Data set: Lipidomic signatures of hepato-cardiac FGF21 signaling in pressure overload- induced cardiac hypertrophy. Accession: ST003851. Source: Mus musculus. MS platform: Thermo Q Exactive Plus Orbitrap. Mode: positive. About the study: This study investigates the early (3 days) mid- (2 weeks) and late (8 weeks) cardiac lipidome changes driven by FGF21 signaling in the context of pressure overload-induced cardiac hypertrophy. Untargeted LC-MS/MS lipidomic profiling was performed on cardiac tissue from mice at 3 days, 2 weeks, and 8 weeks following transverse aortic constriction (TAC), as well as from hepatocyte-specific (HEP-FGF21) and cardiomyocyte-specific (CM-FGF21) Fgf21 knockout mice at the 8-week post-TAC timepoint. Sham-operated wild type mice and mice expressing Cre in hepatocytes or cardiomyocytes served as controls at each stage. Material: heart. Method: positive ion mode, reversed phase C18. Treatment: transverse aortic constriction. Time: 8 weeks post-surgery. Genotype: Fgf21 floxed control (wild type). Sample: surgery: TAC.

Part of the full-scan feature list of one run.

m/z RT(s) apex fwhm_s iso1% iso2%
184.0736 329 4.7e6 10 - -
814.5755 329 3.8e6 10 54 -
750.5084 329 1.9e6 8 - -
782.5705 331 2.0e8 10 49 12
768.5555 331 3.7e6 10 43 -
804.5529 331 3.1e6 11 41 -
714.5079 333 1.3e6 10 - -
814.5396 335 4.9e6 10 50 -
764.5240 336 1.4e7 8 46 12
738.5080 336 1.9e6 9 - -
790.5395 340 7.5e6 9 49 -
776.5239 340 4.6e6 9 49 -
776.5598 344 1.1e6 7 - -
744.5548 346 1.2e7 9 44 9
794.5709 346 2.5e6 13 45 -
858.6023 346 1.2e6 8 - -
703.5768 348 1.9e8 10 42 9
806.5657 350 2.3e9 10 48 11
184.0735 350 4.7e7 12 6 -
740.5237 350 1.7e7 12 48 12
651.5357 350 1.5e6 8 39 -
201.7665 350 1.3e6 8 - -
790.5773 350 1.1e6 12 - -
369.3515 352 3.3e6 10 - -
772.5292 354 3.0e7 10 45 12
764.5604 354 1.0e6 10 - -
706.5395 358 1.5e7 9 39 8
770.5710 358 7.5e6 15 55 14
828.5512 358 2.4e6 23 46 -
832.5854 361 1.0e8 11 51 14
746.5132 361 1.3e6 9 - -
729.5919 365 6.0e6 10 45 -
202.1440 365 1.5e6 14 - -
951.6449 367 3.4e6 10 60 -
177.1236 367 1.0e6 25 - -
836.5447 369 3.4e7 12 53 14
734.5134 369 2.4e6 10 43 -
651.5355 369 1.4e6 19 56 -
895.6188 369 9.4e5 8 - -
766.5753 371 3.2e6 14 52 -
792.5541 371 1.1e6 8 - -
732.5554 373 4.2e7 14 43 9
627.5358 375 4.7e7 10 42 10
904.5918 375 8.9e6 10 55 -
887.5652 375 7.9e6 10 53 -
623.5042 375 6.6e6 10 43 -
879.6232 375 6.2e6 12 59 13
858.6015 375 6.0e6 10 57 -
946.6388 375 3.4e6 10 49 -
1002.6647 375 3.2e6 10 56 -
782.5681 376 1.1e9 8 49 14
764.5237 376 6.6e8 10 46 11
748.5291 380 3.3e6 8 - -
722.5131 382 4.7e6 10 46 -
760.5299 382 1.0e6 10 50 -
768.5925 382 9.8e5 10 - -
808.5841 384 2.8e8 12 49 13
905.6389 384 3.3e6 10 61 -
774.5442 384 1.7e6 10 60 -
742.5759 384 9.8e5 12 - -
790.5382 386 2.7e8 10 52 15
705.5919 386 2.2e7 8 44 10
820.5850 386 1.5e7 8 54 13
649.5198 386 3.2e6 10 45 -
603.5353 388 1.1e7 8 43 -
863.5656 388 1.7e6 8 - -
880.5917 388 1.4e6 8 - -
834.6017 390 4.6e6 23 - -
758.5663 392 1.4e9 10 44 10
790.5741 392 1.8e8 10 54 13
184.0734 392 3.4e7 12 6 -
577.5196 392 2.9e7 12 40 7
766.5579 392 4.9e6 10 41 -
749.5341 392 2.9e6 10 33 -
864.6332 394 2.0e6 14 56 -
812.5437 396 3.0e6 14 50 -
780.5528 396 1.6e6 17 47 -
724.5289 400 4.3e6 10 49 -
820.5857 402 6.1e7 10 51 13
717.5918 402 1.3e7 10 45 9
816.5561 402 3.8e6 10 49 -
838.5602 402 1.7e6 14 55 -
784.5843 404 3.5e8 12 49 13
740.5244 404 5.8e7 10 48 11
816.5910 404 1.8e7 10 52 14
651.5356 404 3.3e6 11 49 -
867.5869 404 2.1e6 10 48 -
850.5606 404 1.6e6 11 48 -
855.6228 404 1.4e6 8 - -
909.6342 404 1.4e6 10 44 -
965.6603 406 2.1e6 11 57 -
720.5549 410 8.4e6 11 43 9
788.5447 410 1.9e6 15 48 -
846.6015 410 1.1e6 13 50 -
766.5395 413 5.5e7 13 47 11
792.5908 413 4.5e7 11 50 12
778.5394 413 5.2e6 11 47 -
881.6396 413 1.7e6 11 53 -
629.5511 417 2.3e6 10 - -
792.5562 419 4.4e6 10 48 -
235.1917 419 2.5e6 46 - -
831.6230 419 2.0e6 10 - -
575.5039 419 1.5e6 8 - -
716.5241 421 5.7e7 12 42 10
808.5858 421 3.4e7 12 47 -
818.6067 421 6.9e6 12 48 16
743.6080 421 1.6e6 10 - -
812.6083 421 1.1e6 25 - -
748.5273 423 4.0e8 9 46 13
1496.0484 423 6.4e6 9 77 32
1464.0433 423 3.8e6 10 90 -
603.5355 423 3.1e6 22 39 -
526.2934 423 1.4e6 8 - -
508.2826 423 1.3e6 9 - -
766.5749 425 3.6e7 11 44 10
863.6282 425 4.7e6 11 54 -
266.2841 425 2.6e6 9 - -
607.5091 425 2.5e6 9 47 -
364.2609 425 2.2e6 9 - -
385.2737 425 2.2e6 9 - -
746.5714 427 6.8e6 17 46 -
770.5102 427 1.3e6 11 61 -
228.1707 429 1.0e7 59 12 -
208.1333 429 1.4e6 65 - -
778.5392 430 4.1e7 9 50 11
278.2226 430 1.3e6 63 - -
893.6387 430 1.2e6 11 - -
742.5400 432 4.1e7 11 44 10
857.6389 432 1.2e6 8 - -
774.5444 434 1.4e8 12 49 12
796.5858 434 2.0e7 12 47 13
810.6023 434 6.8e6 25 53 -
242.1862 434 5.0e6 63 - -
804.5908 434 2.3e6 13 - -
889.6441 436 2.0e6 10 59 -
804.5551 436 1.2e6 12 - -
796.5266 438 1.5e6 14 61 -
157.1417 440 6.5e6 111 - -
822.6021 440 3.0e6 11 50 -
282.1811 440 1.1e6 63 - -
238.1550 442 3.3e6 63 - -
214.1551 442 1.8e6 51 - -
257.2051 442 1.1e6 61 - -
750.5450 444 8.7e6 9 42 -
237.1790 444 3.6e6 63 - -
257.1859 444 1.5e6 63 - -
768.5466 444 9.1e5 13 - -
209.1649 446 5.7e6 111 - -
235.1918 446 2.4e6 15 - -
253.1658 446 1.7e6 63 - -
255.2178 446 1.6e6 63 - -
742.5759 447 1.8e7 15 43 10
177.1236 447 1.3e6 59 - -
251.1946 447 1.1e6 61 - -
766.5396 449 1.1e7 15 44 -
186.1238 449 1.2e6 46 - -
772.5863 453 3.4e7 10 45 12
794.6071 453 1.1e7 10 52 12
768.5914 453 6.3e6 19 44 -
804.5913 453 3.0e6 12 51 -
776.5609 453 2.1e6 8 - -
800.5600 453 1.2e6 8 - -
856.5822 455 1.7e6 25 60 -
724.5290 457 4.1e7 10 45 10
810.6026 457 1.1e7 10 49 14
798.6034 457 1.3e6 12 58 -
820.6241 457 9.1e5 8 - -
834.5961 461 1.9e9 12 49 10
731.6077 461 4.1e7 10 41 10
184.0735 461 3.4e7 14 5 -
208.7742 461 1.1e6 8 - -
744.5912 463 9.2e6 14 49 12
754.5390 463 4.4e6 10 43 -
750.5444 465 4.4e7 12 43 11
860.6159 465 9.2e6 12 51 14
768.5554 465 1.5e6 12 58 -
734.5712 469 2.5e8 12 45 11
790.7740 469 5.5e6 14 75 25
762.5443 469 4.8e6 10 47 15
789.7682 469 3.7e6 12 - -
235.1916 469 2.1e6 8 - -
780.5559 469 1.4e6 10 - -
788.7621 469 1.1e6 12 - -
1484.1068 469 9.6e5 8 - -
1468.1327 471 2.8e6 10 85 42
770.6068 473 2.9e6 13 44 -
756.5530 473 1.2e6 10 - -
157.1417 475 6.0e6 39 - -
224.1758 477 1.0e7 37 - -
776.5593 477 7.9e6 11 44 -
1494.1480 477 1.3e6 13 85 -
700.5289 480 1.8e7 11 41 9
757.6253 482 1.1e7 13 35 10
1460.1065 482 1.3e6 7 95 48
760.5830 484 7.4e8 15 44 11
730.5397 484 3.9e6 9 43 -
782.5675 484 2.5e6 17 50 -
798.6003 484 1.3e6 11 48 -
762.5452 486 1.2e7 10 51 14
752.5614 486 2.5e6 10 50 -
